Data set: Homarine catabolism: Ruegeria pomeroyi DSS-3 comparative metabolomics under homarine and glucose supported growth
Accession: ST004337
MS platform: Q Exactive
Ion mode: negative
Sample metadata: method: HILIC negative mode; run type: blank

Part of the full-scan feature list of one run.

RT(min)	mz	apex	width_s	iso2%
8.51	80.0105	8.8e4	80	-
8.51	84.0272	4.4e4	16	-
8.51	144.9745	4.2e4	9	-
8.53	76.0109	3.2e4	10	-
8.54	408.8387	1.2e5	17	-
8.54	134.9721	3.9e4	23	-
8.54	274.8663	3.3e4	13	-
8.56	312.8509	5.1e4	13	-
8.56	117.0909	5.0e4	22	-
8.58	61.0142	7.1e4	27	-
8.58	283.6374	3.5e4	39	-
8.59	194.9393	1.3e5	16	-
8.59	128.0091	1.1e5	23	-
8.59	292.8915	9.5e4	16	-
8.59	276.8638	4.2e4	11	-
8.59	122.9664	3.5e4	14	-
8.61	173.9567	1.8e5	13	-
8.61	61.0368	4.6e4	7	-
8.61	283.6297	3.3e4	7	-
8.62	310.9021	1.3e5	12	-
8.62	239.1400	6.1e4	37	-
8.62	156.9431	5.4e4	10	-
8.62	129.0545	3.9e4	8	-
8.64	174.9540	1.2e5	12	-
8.64	155.9460	7.4e4	16	-
8.64	313.9312	5.3e4	16	-
8.65	61.0007	2.2e5	30	-
8.65	96.9836	1.4e5	91	-
8.65	136.8765	4.3e4	11	-
8.67	194.9053	1.2e5	23	-
8.67	178.8145	4.8e4	4	-
8.68	90.0085	6.7e4	18	-
8.68	175.0206	5.9e4	13	-
8.68	123.9009	5.7e4	12	-
8.68	161.0824	5.6e4	19	-
8.68	202.0728	5.6e4	9	-
8.68	138.8743	4.5e4	8	-
8.68	110.0428	4.4e4	14	-
8.68	138.0187	3.9e4	54	-
8.68	89.0132	3.7e4	21	-
